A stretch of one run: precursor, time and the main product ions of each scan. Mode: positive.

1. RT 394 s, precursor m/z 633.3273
major, >50%	633.323
moderate, 10-50%	513.377
minor, <10%	121.101, 133.090, 169.090, 177.109, 239.085, 240.092, 249.108, 265.097, 297.175, 309.124, 327.205, 338.104, 353.267, 367.203, 427.286, 471.343, 514.378, 553.370, 553.439, 631.446

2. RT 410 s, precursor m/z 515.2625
major, >50%	515.260
moderate, 10-50%	435.368
minor, <10%	89.055, 97.103, 126.100, 133.089, 143.082, 177.113, 239.149, 240.156, 241.240, 271.272, 295.265, 347.254, 391.270, 409.182, 435.305, 436.376, 437.379, 477.377, 486.327, 513.353

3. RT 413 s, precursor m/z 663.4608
major, >50%	663.467
moderate, 10-50%	457.347
minor, <10%	95.083, 105.043, 133.086, 167.112, 242.039, 295.188, 309.277, 310.254, 311.246, 327.198, 338.346, 339.249, 385.206, 413.326, 458.349, 481.289, 485.295, 502.297, 645.446, 661.440

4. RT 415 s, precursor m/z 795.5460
major, >50%	795.542
minor, <10%	127.113, 159.074, 163.152, 175.109, 177.115, 191.074, 276.207, 321.158, 441.216, 442.251, 466.278, 486.275, 500.186, 515.253, 523.158, 559.289, 583.299, 791.595, 792.574, 793.485, 793.564

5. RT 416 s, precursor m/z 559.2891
major, >50%	559.291
moderate, 10-50%	479.395
minor, <10%	89.061, 133.085, 176.101, 177.113, 239.106, 239.150, 241.258, 265.140, 283.178, 283.242, 284.180, 285.275, 329.310, 347.258, 439.334, 439.354, 455.343, 480.396, 481.409, 497.404

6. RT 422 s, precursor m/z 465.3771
major, >50%	283.171, 465.374
moderate, 10-50%	89.061, 133.083, 177.108, 221.142, 239.150, 271.262, 315.285, 383.312
minor, <10%	111.112, 151.089, 183.210, 196.123, 227.236, 255.228, 265.169, 272.262, 284.181, 285.200, 377.318, 384.310

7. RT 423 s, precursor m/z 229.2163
major, >50%	229.213
moderate, 10-50%	103.077
minor, <10%	85.102, 89.060, 90.070, 101.055, 117.093, 118.099, 121.098, 125.095, 127.151, 131.108, 137.132, 185.158

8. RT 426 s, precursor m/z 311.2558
major, >50%	311.255
moderate, 10-50%	277.216
minor, <10%	113.056, 139.158, 155.182, 161.127, 167.146, 181.127, 199.174, 233.227, 238.221, 275.286, 278.217, 292.161, 295.252, 309.257

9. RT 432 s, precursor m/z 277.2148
major, >50%	166.085, 277.213
minor, <10%	121.059, 131.075, 139.156, 147.112, 157.077, 165.130, 167.089, 181.161, 247.142

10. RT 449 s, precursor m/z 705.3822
major, >50%	705.383
minor, <10%	239.086, 243.120, 309.135, 585.435, 586.435, 587.454, 625.482, 626.502, 703.439

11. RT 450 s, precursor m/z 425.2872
major, >50%	425.283
moderate, 10-50%	109.103, 133.088, 134.080, 166.080, 195.059, 231.207, 287.153, 323.249, 324.324, 364.228, 385.267, 386.175, 403.197, 407.306, 408.301, 423.237, 423.303
minor, <10%	217.193, 251.126, 343.253, 363.291

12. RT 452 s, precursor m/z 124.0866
major, >50%	124.088
minor, <10%	105.957

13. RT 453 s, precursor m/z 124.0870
major, >50%	124.088
moderate, 10-50%	123.965
minor, <10%	123.088, 124.043, 124.121

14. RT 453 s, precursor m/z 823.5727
major, >50%	823.574
minor, <10%	97.067, 134.087, 135.097, 179.112, 221.138, 325.193, 337.105, 405.217, 423.310, 425.325, 453.386, 511.347, 544.279, 575.357, 705.390, 706.385, 730.570, 819.614, 820.532, 820.623, 822.010

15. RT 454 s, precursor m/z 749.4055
major, >50%	749.409
minor, <10%	177.116, 283.107, 343.325, 629.462, 630.463, 647.471, 649.460, 649.496, 669.512, 670.525

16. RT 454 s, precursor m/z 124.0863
major, >50%	124.087
moderate, 10-50%	123.963
minor, <10%	124.037

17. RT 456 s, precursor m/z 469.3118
major, >50%	469.312
minor, <10%	107.068, 181.128, 183.137, 197.131, 231.079, 234.209, 235.093, 263.120, 281.247, 309.281, 311.302, 332.268, 339.298, 341.193, 361.075, 368.358, 379.193, 383.179, 411.311, 466.526, 467.339

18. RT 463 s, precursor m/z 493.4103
major, >50%	283.173, 493.404
moderate, 10-50%	89.061, 133.086, 177.110, 195.124, 239.152, 299.296
minor, <10%	91.074, 135.115, 139.053, 154.091, 175.099, 178.099, 203.125, 211.241, 221.140, 225.146, 269.298, 284.178, 343.320, 405.364

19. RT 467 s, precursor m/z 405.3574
major, >50%	133.084, 195.125, 405.352
moderate, 10-50%	76.037, 196.128, 233.152, 281.220, 332.296, 360.313, 403.285, 403.329
minor, <10%	113.058, 125.128, 127.071, 195.216, 211.235, 257.182, 298.246, 299.296, 360.217, 367.171, 389.253

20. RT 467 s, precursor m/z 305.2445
major, >50%	151.094, 179.145, 201.166, 246.106

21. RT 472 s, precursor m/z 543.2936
major, >50%	543.290
minor, <10%	86.068, 97.101, 117.095, 188.102, 223.086, 225.117, 227.086, 235.253, 253.250, 255.114, 273.264, 313.272, 329.209, 331.251, 423.341, 463.322, 463.411, 493.244, 524.462, 540.364, 541.402

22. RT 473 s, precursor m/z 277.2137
major, >50%	277.213
moderate, 10-50%	205.098, 233.136, 259.265

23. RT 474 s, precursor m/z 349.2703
major, >50%	349.268
moderate, 10-50%	123.041, 173.134
minor, <10%	121.961, 180.179, 283.866, 291.282, 315.193, 347.215, 347.261

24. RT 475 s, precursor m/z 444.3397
major, >50%	115.111, 117.091, 175.133, 233.176
moderate, 10-50%	97.100, 159.119, 173.153, 214.150
minor, <10%	115.077, 116.115, 152.962, 157.119, 237.119, 251.178, 291.219, 319.197, 348.263, 367.273, 407.325, 408.306, 409.360, 426.386

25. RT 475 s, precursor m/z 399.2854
major, >50%	399.282
moderate, 10-50%	109.101, 185.083, 280.060, 296.292, 397.337
minor, <10%	179.938, 233.148, 259.192, 324.158, 344.271, 345.310, 381.121, 392.371, 393.029, 397.282

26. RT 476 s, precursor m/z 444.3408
major, >50%	115.112, 117.091, 175.132
moderate, 10-50%	99.079, 115.070, 118.095, 141.088, 173.152, 233.175, 291.219, 444.338
minor, <10%	99.042, 101.095, 149.134, 172.061, 191.174, 234.176, 251.187, 425.353, 442.261, 442.288, 442.316

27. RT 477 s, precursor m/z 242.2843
major, >50%	242.282
moderate, 10-50%	153.086, 189.098, 215.201, 233.207
minor, <10%	185.130

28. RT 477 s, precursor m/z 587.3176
major, >50%	587.321
minor, <10%	132.099, 133.081, 135.086, 140.069, 235.126, 261.155, 265.105, 300.295, 304.104, 311.160, 364.307, 373.284, 377.204, 381.239, 467.370, 484.367, 507.388, 507.421, 584.441, 584.548, 585.520

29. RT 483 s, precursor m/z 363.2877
major, >50%	363.288
moderate, 10-50%	157.108
minor, <10%	124.152, 165.161, 190.162, 193.039, 234.970, 247.168, 317.285, 319.896, 343.266, 361.267

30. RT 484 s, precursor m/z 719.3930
major, >50%	717.473, 719.395
minor, <10%	221.196, 238.108, 239.082, 291.228, 345.069, 354.231, 375.205, 376.290, 377.276, 403.326, 451.229, 455.332, 487.344, 599.447, 600.445, 639.494, 640.436, 659.463, 687.454, 699.394

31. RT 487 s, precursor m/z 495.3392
major, >50%	495.342
minor, <10%	81.032, 97.096, 115.111, 116.121, 154.012, 173.152, 185.130, 206.137, 214.159, 217.039, 231.195, 297.262, 301.210, 314.202, 329.234, 413.330, 428.293, 476.482, 484.346, 493.245, 493.383

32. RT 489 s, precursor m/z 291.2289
major, >50%	291.226
moderate, 10-50%	119.084, 179.068
minor, <10%	242.236

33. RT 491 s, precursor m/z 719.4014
major, >50%	719.397
moderate, 10-50%	599.458
minor, <10%	118.081, 133.088, 212.991, 221.140, 231.138, 233.161, 264.245, 265.115, 267.156, 311.141, 349.151, 373.189, 419.299, 435.230, 451.115, 600.456, 602.461, 615.447, 701.503, 717.482

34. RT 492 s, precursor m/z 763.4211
major, >50%	763.416
minor, <10%	101.061, 135.125, 184.081, 221.139, 234.174, 269.248, 284.267, 327.132, 349.257, 367.309, 387.215, 464.272, 473.339, 483.250, 631.274, 643.464, 644.488, 646.488, 683.454, 683.521, 761.518

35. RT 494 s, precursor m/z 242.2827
major, >50%	242.282
minor, <10%	223.089

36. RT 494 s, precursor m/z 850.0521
major, >50%	807.996, 850.052
moderate, 10-50%	246.928, 543.954, 675.978, 731.525, 808.997
minor, <10%	207.096, 227.921, 245.937, 247.941, 287.134, 291.232, 299.928, 451.953, 564.939, 691.429, 694.009, 750.529, 829.550, 846.551, 847.625

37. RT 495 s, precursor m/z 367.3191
major, >50%	367.317
moderate, 10-50%	109.103, 261.190, 265.139, 365.121, 365.157, 365.191
minor, <10%	87.041, 133.100, 242.242, 251.238, 282.012, 321.281, 365.264

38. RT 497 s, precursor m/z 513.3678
major, >50%	173.154
moderate, 10-50%	81.031, 115.113, 117.091, 175.132, 185.133, 214.157, 231.194, 233.176, 347.280, 429.284
minor, <10%	101.095, 234.183, 243.174, 257.245, 289.235, 291.222, 311.213, 369.263, 371.245, 445.312, 487.322

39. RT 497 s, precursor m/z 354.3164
major, >50%	327.288, 331.307, 354.321
moderate, 10-50%	97.099, 99.062, 113.079, 175.147, 187.154, 195.095, 197.148, 198.087, 205.202, 211.165, 230.142, 239.215, 255.224, 294.287, 332.303, 333.288, 338.377, 349.310, 352.251

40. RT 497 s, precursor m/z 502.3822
major, >50%	115.110, 117.091, 175.132
moderate, 10-50%	115.072, 173.152, 233.174, 291.214
minor, <10%	101.094, 102.099, 116.083, 116.117, 118.090, 157.124, 174.155, 176.140, 231.188, 234.179, 292.220, 309.226, 349.263, 407.302, 408.314

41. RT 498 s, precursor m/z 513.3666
major, >50%	115.111, 173.153
moderate, 10-50%	81.032, 117.091, 174.156, 175.133, 214.157, 231.196, 233.176, 257.247, 289.233, 369.256, 371.237
minor, <10%	185.134, 243.174, 255.157, 291.213, 307.243, 347.278, 427.302, 429.281, 487.320

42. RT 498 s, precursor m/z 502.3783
major, >50%	115.111, 117.091, 173.154, 175.133
moderate, 10-50%	115.076, 118.095, 176.136, 233.175, 291.218
minor, <10%	101.096, 116.115, 135.100, 159.136, 174.158, 231.199, 234.178, 251.180, 309.220, 349.259, 367.265, 407.309, 499.399

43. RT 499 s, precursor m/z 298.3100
major, >50%	298.307
moderate, 10-50%	99.117, 257.245
minor, <10%	85.099, 111.113, 149.135, 151.114, 184.136, 229.215, 231.095, 247.212, 260.145, 269.085

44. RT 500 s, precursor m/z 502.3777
major, >50%	117.090, 175.132
moderate, 10-50%	115.077, 115.111, 173.153, 176.135, 233.175, 291.217
minor, <10%	101.099, 116.114, 118.094, 157.120, 173.119, 174.158, 193.147, 231.196, 234.176, 292.228, 309.220, 349.262, 367.263, 407.318

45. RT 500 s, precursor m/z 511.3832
major, >50%	115.111, 173.154
moderate, 10-50%	81.030, 101.097, 117.091, 174.160, 175.133, 185.134, 214.157, 231.195, 233.174, 289.230, 291.213, 369.264, 371.242, 429.286
minor, <10%	116.117, 249.206, 251.187, 307.243, 487.319, 509.382

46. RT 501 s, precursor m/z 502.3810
major, >50%	115.112, 117.090, 173.152, 175.131
moderate, 10-50%	115.072, 116.116, 231.196, 233.175, 291.215
minor, <10%	99.076, 101.094, 102.097, 116.082, 118.093, 121.098, 176.134, 204.149, 231.158, 234.180, 251.179, 349.261, 425.312

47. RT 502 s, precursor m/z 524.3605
major, >50%	170.109, 173.154
moderate, 10-50%	101.095, 109.078, 115.114, 129.059, 139.079, 175.120, 213.109, 232.198, 253.279, 257.162, 281.251, 289.246, 313.132, 328.216, 371.239, 377.213, 465.285, 481.239, 509.440, 522.490

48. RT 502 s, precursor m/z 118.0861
major, >50%	118.085
moderate, 10-50%	98.950

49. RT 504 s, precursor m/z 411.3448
major, >50%	411.345
minor, <10%	109.102, 129.090, 157.119, 158.124, 159.113, 175.146, 237.110, 251.131, 289.815, 349.202, 363.246, 371.172, 394.402

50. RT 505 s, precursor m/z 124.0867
major, >50%	124.087
minor, <10%	105.953

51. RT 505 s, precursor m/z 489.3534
major, >50%	489.350
moderate, 10-50%	151.110, 233.110, 234.120, 427.357, 487.337
minor, <10%	101.070, 131.081, 203.141, 226.912, 335.195, 386.813, 390.298, 408.291, 411.330, 431.387, 454.423, 487.194, 487.377, 487.407

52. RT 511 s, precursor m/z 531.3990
major, >50%	115.111, 117.091, 173.153, 175.132
moderate, 10-50%	115.076, 118.094, 233.173, 291.217, 349.260
minor, <10%	99.080, 101.097, 116.114, 159.137, 173.115, 174.157, 176.136, 231.193, 234.177, 292.219, 407.302, 425.307, 465.339

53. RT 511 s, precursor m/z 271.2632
major, >50%	243.232
moderate, 10-50%	97.098, 139.113, 171.139, 176.147, 205.202, 237.110, 254.252, 261.242
minor, <10%	173.138, 173.167

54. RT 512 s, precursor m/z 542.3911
major, >50%	173.154
moderate, 10-50%	81.030, 115.112, 117.091, 174.157, 175.135, 185.134, 214.156, 231.195, 233.175, 243.175, 289.236, 311.217, 371.239, 429.279, 445.310
minor, <10%	101.096, 115.078, 291.215, 347.284, 369.259, 487.325

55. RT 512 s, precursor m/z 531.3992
major, >50%	115.112, 117.091, 173.154, 175.134
moderate, 10-50%	101.095, 118.095, 233.176, 291.216
minor, <10%	99.082, 115.075, 116.116, 157.124, 173.117, 174.158, 176.137, 231.193, 234.181, 292.224, 349.259, 350.265, 407.294, 465.349

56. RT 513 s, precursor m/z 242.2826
major, >50%	242.283

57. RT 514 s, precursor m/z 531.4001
major, >50%	115.113, 117.092, 173.154, 175.133
moderate, 10-50%	176.137, 233.172, 349.260
minor, <10%	101.098, 109.102, 115.073, 116.115, 118.093, 119.093, 135.103, 157.118, 174.154, 231.191, 234.175, 249.102, 269.242, 291.218, 531.395

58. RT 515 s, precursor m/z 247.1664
major, >50%	124.087
moderate, 10-50%	125.092, 164.071, 174.137

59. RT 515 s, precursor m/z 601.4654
major, >50%	109.098, 117.091, 124.086, 157.124, 162.100, 231.191, 234.228, 236.239, 239.145, 265.263, 267.169, 311.118, 329.182, 331.199, 341.156, 343.298, 346.161, 363.291, 411.340, 449.361, 577.066, 598.489

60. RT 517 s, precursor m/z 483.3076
major, >50%	483.307
minor, <10%	181.079, 182.152, 202.104, 217.193, 225.185, 241.210, 255.224, 325.184, 350.189, 393.189, 437.119, 442.321, 450.443, 465.393, 465.426, 479.278, 481.108, 481.233, 481.296, 481.353, 481.401

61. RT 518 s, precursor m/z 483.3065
major, >50%	483.305
minor, <10%	87.042, 123.114, 124.078, 127.077, 159.118, 162.139, 188.136, 201.152, 209.109, 229.137, 261.147, 282.041, 291.149, 309.271, 327.183, 337.122, 340.415, 341.275, 480.550, 481.222, 481.375

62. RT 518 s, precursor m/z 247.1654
major, >50%	124.086, 247.164
moderate, 10-50%	125.089, 137.129, 165.114, 189.116

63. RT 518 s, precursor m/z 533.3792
major, >50%	533.378
moderate, 10-50%	115.111, 173.156, 262.252, 280.264, 281.265, 296.257, 297.254, 298.273, 531.370
minor, <10%	93.069, 107.051, 169.121, 175.129, 221.146, 233.180, 238.256, 268.265, 299.302, 379.067, 516.464, 517.456

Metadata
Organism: Homo sapiens
Instrument: maXis
Preparation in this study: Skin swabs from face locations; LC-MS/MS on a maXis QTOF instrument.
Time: day 14, 0 hours after use
Material: facial skin swab
Treatment: Colgate facial cleanser
Study: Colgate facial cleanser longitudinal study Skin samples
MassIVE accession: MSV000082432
